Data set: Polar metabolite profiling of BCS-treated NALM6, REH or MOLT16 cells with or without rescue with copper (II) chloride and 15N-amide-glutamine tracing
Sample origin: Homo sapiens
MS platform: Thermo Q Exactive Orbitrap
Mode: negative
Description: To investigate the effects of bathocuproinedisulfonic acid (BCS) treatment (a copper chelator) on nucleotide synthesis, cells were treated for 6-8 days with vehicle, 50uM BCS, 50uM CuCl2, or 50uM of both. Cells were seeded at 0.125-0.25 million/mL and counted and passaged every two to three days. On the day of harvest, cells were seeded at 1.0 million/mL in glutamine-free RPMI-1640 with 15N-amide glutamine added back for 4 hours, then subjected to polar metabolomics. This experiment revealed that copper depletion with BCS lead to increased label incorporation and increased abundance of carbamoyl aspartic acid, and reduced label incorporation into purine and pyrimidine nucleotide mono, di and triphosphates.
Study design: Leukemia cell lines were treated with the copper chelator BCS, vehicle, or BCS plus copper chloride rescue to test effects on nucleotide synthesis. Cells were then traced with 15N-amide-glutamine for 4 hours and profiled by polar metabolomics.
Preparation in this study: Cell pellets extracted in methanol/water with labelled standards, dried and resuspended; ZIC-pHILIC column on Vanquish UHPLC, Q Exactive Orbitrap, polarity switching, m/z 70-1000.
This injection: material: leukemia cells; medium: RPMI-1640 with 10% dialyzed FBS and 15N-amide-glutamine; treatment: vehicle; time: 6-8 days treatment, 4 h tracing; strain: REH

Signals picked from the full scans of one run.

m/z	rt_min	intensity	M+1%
106.042	0.16	3.7e6	5
94.981	1.11	4.0e6	-
94.981	1.36	3.9e6	-
885.552	1.71	3.5e6	47
424.000	1.76	1.6e7	-
283.265	1.76	6.4e6	19
424.992	1.78	6.2e6	-
379.007	1.78	7.4e7	-
226.019	1.78	2.7e7	9
153.998	1.78	1.9e7	-
306.986	1.78	7.4e6	-
381.003	1.78	6.2e6	16
242.014	1.78	4.4e6	10
847.001	1.78	4.2e6	41
255.234	1.81	9.2e6	17
422.997	1.88	8.0e7	-
380.010	1.88	1.3e7	-
333.014	1.88	9.8e6	-
350.976	1.88	4.5e6	15
293.177	1.88	4.4e6	19
94.981	2.00	4.8e6	-
547.965	2.05	3.2e6	26
106.042	2.20	3.7e6	-
302.061	2.22	3.5e6	-
346.051	2.25	6.6e6	15
121.001	2.40	3.1e6	-
155.987	2.42	1.6e7	5
199.977	2.42	4.1e6	8
161.037	2.42	4.0e6	8
135.058	2.44	5.0e8	8
165.068	2.44	3.2e7	9
237.053	2.44	3.0e7	11
121.042	2.44	2.3e7	5
149.037	2.44	1.3e7	6
475.112	2.44	7.2e6	22
151.053	2.44	3.7e6	7
133.043	2.47	2.8e6	8
94.981	2.54	4.5e6	-
381.982	2.54	4.3e6	-
364.062	2.69	3.6e6	18
